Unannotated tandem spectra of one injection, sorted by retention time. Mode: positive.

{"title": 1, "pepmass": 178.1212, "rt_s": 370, "peaks": [[113.9661, 999], [119.0467, 944], [133.8219, 309], [160.9831, 890]]}

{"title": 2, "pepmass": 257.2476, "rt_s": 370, "peaks": [[120.9805, 519], [126.0237, 784], [144.0001, 797], [190.0131, 721], [204.1854, 316], [209.9175, 531], [213.0280, 999], [217.0683, 468], [218.0887, 683], [229.9835, 430], [236.0554, 771], [245.1606, 784], [250.9337, 683], [251.0502, 544], [251.1038, 809], [252.9851, 506], [253.2693, 519], [254.0989, 594], [255.0282, 480]]}

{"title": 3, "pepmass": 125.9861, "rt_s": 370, "peaks": [[84.9594, 999], [88.0198, 525], [102.0462, 525], [109.0294, 381]]}

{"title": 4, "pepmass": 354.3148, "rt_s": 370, "peaks": [[95.0148, 280], [97.0426, 532], [99.0642, 308], [111.1192, 588], [149.0993, 308], [154.0872, 402], [161.1470, 346], [203.0394, 411], [207.0215, 645], [216.9248, 327], [240.0856, 308], [241.0383, 308], [241.0939, 373], [243.1509, 691], [256.9460, 299], [260.0014, 383], [275.9812, 579], [284.1314, 532], [297.0551, 597], [305.0397, 541], [315.1878, 299], [318.8298, 317], [331.3038, 999], [333.3130, 411], [335.2830, 429], [338.1245, 402], [340.7504, 411], [349.2389, 420]]}

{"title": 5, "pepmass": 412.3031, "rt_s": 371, "peaks": [[102.0883, 588], [133.0640, 999], [140.1404, 712], [177.0135, 534], [202.1028, 506], [213.1584, 588], [217.1121, 862], [230.0647, 561], [296.8734, 410], [309.8915, 520], [311.8438, 643], [312.2335, 671], [313.2460, 657], [320.8489, 493], [327.2219, 246], [329.0187, 493], [331.2241, 630], [338.8593, 287], [341.2347, 547], [352.2206, 671], [364.1465, 780], [367.2027, 520], [375.2150, 630], [381.1839, 575], [387.2430, 465], [388.1824, 452], [390.2335, 616], [410.3365, 602]]}

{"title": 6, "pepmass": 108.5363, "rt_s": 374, "peaks": [[87.0066, 882], [89.0093, 999], [98.0145, 688], [105.8994, 260]]}

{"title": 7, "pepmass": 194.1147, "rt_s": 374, "peaks": [[95.0518, 418], [119.0902, 250], [132.9726, 462], [135.0413, 306], [159.0024, 312], [161.0590, 212], [164.9599, 269], [167.0678, 393], [175.1358, 212], [176.1475, 269], [177.1674, 468], [187.9937, 300], [189.0336, 319], [194.1162, 999]]}

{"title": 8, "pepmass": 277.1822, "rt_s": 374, "peaks": [[91.0520, 256], [126.1154, 223], [149.0170, 199], [149.9843, 218], [158.9318, 294], [158.9994, 66], [160.1244, 170], [168.0920, 170], [170.9780, 322], [179.1148, 118], [183.1224, 227], [217.0979, 151], [221.1192, 270], [222.1117, 185], [226.9491, 213], [228.0585, 298], [231.1308, 303], [233.1479, 208], [235.1635, 322], [236.7740, 185], [243.1048, 185], [248.8883, 194], [261.2534, 57], [277.1807, 999]]}

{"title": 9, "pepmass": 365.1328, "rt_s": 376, "peaks": [[175.1542, 513], [185.0210, 986], [201.0504, 666], [226.9460, 652], [231.9141, 680], [233.0780, 749], [240.0366, 680], [253.9364, 749], [268.0996, 999], [279.1277, 361], [296.8670, 722], [298.9841, 583], [311.7144, 916], [318.0461, 652], [324.9502, 791], [331.2298, 680], [332.0805, 236], [340.1786, 597], [343.0370, 638], [345.0983, 361], [349.3024, 291], [363.2031, 444], [363.2675, 736]]}

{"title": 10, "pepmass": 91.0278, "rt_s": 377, "peaks": [[79.0186, 372], [88.0242, 999]]}

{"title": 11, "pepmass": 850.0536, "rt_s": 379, "peaks": [[152.0730, 454], [256.2076, 400], [312.9932, 390], [335.1668, 354], [337.1130, 500], [346.0517, 400], [347.1879, 481], [363.1236, 372], [416.0428, 336], [431.9238, 400], [437.2032, 590], [449.1170, 372], [449.1465, 390], [450.2130, 427], [471.1957, 381], [544.9640, 572], [564.9548, 427], [609.5648, 354], [635.9581, 572], [662.8424, 381], [675.9837, 436], [679.2847, 690], [682.1321, 363], [709.5135, 409], [729.0955, 336], [807.9991, 999], [808.9872, 754], [813.1416, 400]]}

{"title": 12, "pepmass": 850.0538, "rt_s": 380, "peaks": [[140.0747, 469], [140.1523, 413], [158.9918, 400], [319.9135, 344], [355.0248, 289], [359.9560, 331], [391.6805, 386], [391.9165, 351], [452.9925, 289], [479.1645, 427], [491.1528, 289], [508.4578, 324], [528.7422, 434], [543.9712, 407], [551.4287, 303], [551.9937, 317], [563.9345, 310], [608.1127, 289], [645.8989, 344], [663.9225, 413], [675.9934, 455], [712.6567, 303], [737.9302, 462], [768.3149, 372], [778.6700, 303], [807.9817, 799], [808.0251, 999], [850.0466, 427]]}

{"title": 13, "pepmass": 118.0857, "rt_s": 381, "peaks": [[117.9798, 373], [118.0840, 999], [118.1461, 217], [118.1634, 223], [118.3623, 205]]}

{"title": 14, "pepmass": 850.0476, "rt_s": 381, "peaks": [[248.9067, 277], [299.9126, 378], [319.9312, 338], [328.9794, 405], [342.9373, 331], [349.1832, 317], [349.8670, 297], [381.0756, 351], [384.8647, 338], [403.2084, 526], [411.9535, 297], [439.8796, 472], [480.9892, 358], [506.3440, 378], [510.0186, 310], [522.7935, 358], [543.9755, 344], [544.6851, 439], [591.0760, 277], [605.6883, 297], [638.6943, 304], [652.2190, 324], [655.9858, 310], [695.9437, 304], [745.1673, 317], [807.9825, 999], [808.0298, 459], [808.1207, 304]]}

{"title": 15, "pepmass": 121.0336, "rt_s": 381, "peaks": [[84.9585, 708], [88.0273, 999], [96.9898, 583], [102.9720, 791]]}

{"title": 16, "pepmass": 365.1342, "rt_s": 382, "peaks": [[109.0627, 191], [151.1502, 209], [228.9357, 291], [242.1601, 326], [262.8235, 130], [286.8235, 300], [289.0583, 130], [292.2407, 156], [297.1855, 135], [304.1690, 74], [305.1371, 221], [308.6858, 200], [309.0421, 226], [309.9129, 178], [319.1069, 70], [322.7750, 269], [328.0607, 126], [331.2043, 143], [336.2521, 104], [339.1490, 261], [347.1766, 191], [353.1656, 274], [357.2456, 135], [363.2750, 61], [365.1297, 999]]}

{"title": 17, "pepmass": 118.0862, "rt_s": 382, "peaks": [[113.0575, 69], [118.0863, 999]]}

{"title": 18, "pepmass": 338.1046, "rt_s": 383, "peaks": [[151.0964, 361], [167.0034, 473], [230.1917, 286], [245.0269, 391], [252.9532, 293], [256.9430, 406], [257.1247, 391], [272.9121, 233], [276.9234, 301], [279.2007, 188], [295.1705, 301], [315.9189, 158], [316.1875, 278], [333.2334, 346], [333.2987, 128], [334.1848, 173], [334.7337, 286], [336.1281, 278], [336.1792, 511], [336.3578, 180], [338.1062, 999]]}

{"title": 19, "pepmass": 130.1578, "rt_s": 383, "peaks": [[88.0180, 999], [88.9548, 952], [120.0358, 359]]}

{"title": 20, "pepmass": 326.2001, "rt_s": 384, "peaks": [[99.0644, 560], [117.0684, 129], [137.0051, 999], [164.0904, 288], [167.0524, 431], [171.0066, 363], [179.0963, 379], [193.0230, 379], [199.1973, 235], [222.0910, 356], [237.0936, 401], [243.0831, 242], [252.0754, 340], [255.1588, 431], [255.9596, 310], [259.1147, 424], [263.9400, 197], [267.0527, 462], [267.1145, 424], [275.1353, 379], [277.0726, 431], [285.1817, 439], [295.1093, 454], [303.1733, 379], [304.1694, 409], [321.1987, 227]]}

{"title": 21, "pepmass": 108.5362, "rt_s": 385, "peaks": [[97.0174, 555], [97.5132, 623], [98.5111, 999]]}

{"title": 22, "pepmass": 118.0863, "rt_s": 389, "peaks": [[118.0842, 999], [118.5138, 74]]}

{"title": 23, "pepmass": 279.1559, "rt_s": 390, "peaks": [[121.1074, 354], [125.0283, 278], [127.1129, 367], [131.0721, 379], [133.0871, 303], [149.0201, 999], [150.0280, 303], [162.1303, 272], [177.0164, 373], [203.0792, 310], [205.0898, 329], [223.0665, 297], [230.0560, 95], [233.1417, 202], [235.0030, 196], [235.0822, 480], [235.1615, 360], [237.8548, 259], [238.9352, 291], [239.8887, 285], [243.0364, 493], [245.2230, 196], [251.1354, 398], [262.2180, 209]]}

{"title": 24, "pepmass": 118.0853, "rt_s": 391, "peaks": [[91.0574, 330], [106.9659, 235], [118.0877, 999]]}

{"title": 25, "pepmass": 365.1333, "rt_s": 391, "peaks": [[101.0608, 181], [135.0784, 169], [140.0678, 247], [141.0128, 218], [164.9242, 284], [167.0088, 127], [196.1315, 238], [273.0275, 222], [283.0809, 82], [285.1617, 156], [289.1738, 201], [291.1682, 136], [300.1508, 181], [303.9373, 140], [304.0725, 218], [305.9194, 115], [315.0650, 222], [329.1027, 169], [338.9043, 156], [339.2191, 152], [345.2501, 152], [357.1147, 144], [363.2013, 234], [363.2870, 197], [365.1336, 999]]}

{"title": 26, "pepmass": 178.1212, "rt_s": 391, "peaks": [[90.9402, 267], [91.0521, 519], [93.9099, 107], [126.9697, 458], [153.9420, 397], [160.9834, 420], [161.9483, 465], [178.1238, 999]]}

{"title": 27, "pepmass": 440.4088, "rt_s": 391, "peaks": [[97.0605, 426], [142.9623, 247], [202.9747, 210], [241.0667, 456], [257.0327, 228], [283.2509, 617], [295.1880, 333], [300.2920, 351], [310.0919, 389], [313.0464, 271], [317.1255, 278], [323.2007, 308], [324.0840, 228], [326.3030, 265], [340.3224, 611], [341.0338, 314], [341.3092, 296], [354.9729, 308], [355.1939, 197], [359.8924, 247], [368.9887, 308], [369.9287, 265], [377.8700, 247], [394.1359, 321], [399.1163, 253], [399.1878, 253], [409.1628, 333], [440.4132, 999]]}

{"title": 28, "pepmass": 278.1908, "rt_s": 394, "peaks": [[80.9469, 549], [107.9612, 531], [125.0284, 495], [137.0539, 396], [140.9939, 369], [143.9980, 342], [149.0243, 999], [151.1357, 594], [152.0192, 324], [159.0120, 513], [176.8712, 504], [176.9690, 306], [177.0087, 540], [197.0400, 540], [218.9530, 252], [239.1260, 423], [243.0490, 324], [254.9553, 495], [255.0191, 432], [265.1330, 342], [278.1907, 324]]}

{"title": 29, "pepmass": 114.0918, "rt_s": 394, "peaks": [[77.5424, 137], [91.9972, 242], [102.5047, 261], [102.9500, 195], [114.0925, 999]]}

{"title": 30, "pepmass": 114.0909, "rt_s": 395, "peaks": [[113.9642, 196], [113.9917, 153], [114.0300, 264], [114.0575, 268], [114.0903, 999]]}

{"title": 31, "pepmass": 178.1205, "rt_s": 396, "peaks": [[157.0504, 864], [158.9694, 999]]}

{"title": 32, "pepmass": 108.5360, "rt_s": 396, "peaks": [[79.5205, 361], [89.0148, 440], [89.5069, 343], [97.5132, 361], [98.0144, 458], [98.5134, 999], [98.8131, 150]]}

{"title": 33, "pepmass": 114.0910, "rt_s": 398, "peaks": [[77.1751, 371], [91.0253, 337], [96.1080, 320], [97.7686, 360], [101.4367, 285], [114.0930, 999]]}

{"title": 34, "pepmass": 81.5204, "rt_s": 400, "peaks": [[78.9668, 999], [79.0198, 931]]}

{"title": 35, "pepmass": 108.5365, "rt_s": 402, "peaks": [[98.0304, 474], [98.5133, 999]]}

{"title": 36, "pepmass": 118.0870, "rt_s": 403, "peaks": [[96.5168, 171], [118.0858, 999]]}

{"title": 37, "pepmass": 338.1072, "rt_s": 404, "peaks": [[135.0761, 590], [186.1099, 352], [188.9300, 420], [189.0065, 522], [198.9843, 533], [200.0260, 170], [210.0160, 477], [211.0977, 556], [215.0527, 635], [219.9044, 658], [234.9669, 340], [235.9338, 408], [237.9380, 511], [238.9326, 465], [240.0308, 556], [244.8936, 216], [246.9011, 828], [267.2024, 159], [271.1487, 590], [273.2938, 500], [279.0285, 999], [279.1049, 374], [293.9020, 363], [303.1166, 454], [316.1175, 397], [327.3849, 670], [330.9337, 386], [338.1089, 783]]}

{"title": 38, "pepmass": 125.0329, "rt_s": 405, "peaks": [[84.9569, 803], [123.0139, 999]]}

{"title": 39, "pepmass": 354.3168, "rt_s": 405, "peaks": [[77.0042, 326], [77.0671, 291], [80.0267, 451], [99.0633, 500], [131.0824, 444], [131.1133, 451], [149.0996, 423], [153.0209, 375], [161.1121, 381], [241.1130, 284], [263.7819, 326], [267.2381, 402], [282.3221, 486], [295.1812, 430], [297.1003, 368], [309.0496, 527], [315.3014, 603], [315.3403, 395], [320.2306, 402], [331.3033, 999], [332.3218, 624], [333.2956, 319], [334.2507, 291], [335.2255, 312], [349.3177, 278], [351.3418, 284], [352.2092, 340], [354.3136, 437]]}

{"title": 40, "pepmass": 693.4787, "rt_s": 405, "peaks": [[184.0706, 369], [221.1471, 297], [233.1208, 207], [314.8604, 360], [317.9863, 243], [331.2048, 194], [342.0220, 283], [347.1920, 175], [354.8156, 252], [398.2351, 239], [428.9755, 185], [438.2310, 225], [445.1285, 189], [478.1084, 180], [484.8476, 216], [523.3265, 180], [529.9092, 239], [531.4846, 194], [546.1905, 194], [573.1497, 198], [573.8734, 248], [584.5756, 239], [589.2374, 175], [620.5099, 320], [661.6360, 216], [667.8221, 189], [690.5312, 234], [693.4738, 999]]}

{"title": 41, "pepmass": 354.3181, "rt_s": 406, "peaks": [[77.0095, 410], [99.0615, 999], [101.0448, 418], [103.0650, 426], [107.0605, 403], [159.1149, 364], [164.9931, 349], [183.0283, 349], [211.0456, 472], [227.0241, 395], [243.0708, 256], [245.0988, 395], [257.1537, 410], [264.0305, 496], [295.2768, 380], [313.1969, 341], [313.2821, 410], [314.2927, 364], [322.8755, 271], [331.2971, 720], [332.3057, 356], [333.8474, 426], [340.7622, 372], [349.3233, 325], [350.2211, 310], [350.3103, 178], [352.2142, 333], [354.3152, 891]]}

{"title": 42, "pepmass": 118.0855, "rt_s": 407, "peaks": [[95.2787, 98], [96.8353, 226], [106.8466, 52], [112.9837, 171], [118.0848, 999]]}

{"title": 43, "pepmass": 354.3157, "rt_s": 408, "peaks": [[79.0304, 210], [81.0256, 300], [99.0683, 244], [101.0405, 219], [113.0745, 236], [117.0706, 167], [122.1159, 141], [129.0749, 232], [147.0824, 146], [205.1498, 171], [206.0162, 133], [213.0457, 137], [244.8871, 159], [245.9490, 236], [271.1595, 189], [273.8919, 244], [309.9447, 201], [313.2959, 352], [314.1163, 184], [315.1353, 197], [315.1989, 197], [327.1881, 330], [331.2990, 999], [332.3126, 184], [343.1624, 133], [349.3138, 214], [352.1654, 219], [354.3135, 219]]}

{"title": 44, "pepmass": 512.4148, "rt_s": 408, "peaks": [[127.1377, 275], [133.0890, 730], [142.0580, 280], [172.1340, 275], [177.1252, 269], [213.2169, 240], [222.9687, 275], [271.1517, 286], [295.1195, 327], [297.9162, 251], [316.1808, 275], [327.2010, 304], [329.1709, 280], [368.3014, 362], [371.2104, 409], [372.2759, 269], [391.2088, 263], [421.8574, 304], [470.3118, 304], [473.2090, 286], [494.8962, 508], [495.0731, 234], [495.3869, 579], [495.4757, 245], [496.3878, 257], [497.1985, 257], [510.4144, 216], [512.4188, 999]]}

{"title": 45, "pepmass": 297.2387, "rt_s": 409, "peaks": [[81.0702, 400], [118.0943, 685], [125.0371, 828], [141.1306, 971], [149.1285, 543], [176.0946, 657], [200.8784, 785], [215.0522, 443], [221.1970, 585], [236.0157, 571], [238.9474, 828], [240.9150, 643], [243.1138, 671], [253.2536, 643], [255.0854, 614], [257.0163, 514], [257.7498, 243], [259.0247, 999], [260.2035, 171], [266.8640, 500], [266.9030, 657], [270.0069, 614], [271.1743, 842], [279.2637, 928]]}

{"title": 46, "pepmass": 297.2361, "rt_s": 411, "peaks": [[79.0426, 166], [117.9906, 185], [124.9237, 185], [140.9936, 180], [155.1030, 234], [155.1451, 198], [162.0593, 351], [169.1604, 189], [181.9457, 225], [196.9755, 243], [217.0829, 261], [225.0958, 333], [226.9008, 243], [232.9230, 166], [239.0824, 180], [239.2424, 171], [257.2393, 180], [258.2637, 135], [261.2176, 310], [263.2488, 166], [270.1081, 180], [273.0729, 175], [275.1958, 279], [275.2551, 216], [276.2455, 261], [279.2403, 198], [281.2470, 153], [297.2390, 999]]}

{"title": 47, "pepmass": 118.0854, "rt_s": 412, "peaks": [[84.7626, 14], [95.0303, 102], [118.0849, 999]]}

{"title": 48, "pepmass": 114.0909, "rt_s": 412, "peaks": [[87.7086, 574], [114.0911, 999]]}

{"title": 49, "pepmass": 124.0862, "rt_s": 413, "peaks": [[91.1051, 108], [97.0683, 233], [124.0883, 999]]}

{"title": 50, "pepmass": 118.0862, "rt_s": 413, "peaks": [[77.7561, 175], [111.4717, 150], [118.0875, 999]]}

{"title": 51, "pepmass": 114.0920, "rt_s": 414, "peaks": [[102.0082, 161], [114.0940, 999]]}

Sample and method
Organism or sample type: Homo sapiens
Instrument: maXis
Method: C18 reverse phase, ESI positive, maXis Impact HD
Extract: ethanol-water (1:1)
Material: skin swab, pinky finger
Title: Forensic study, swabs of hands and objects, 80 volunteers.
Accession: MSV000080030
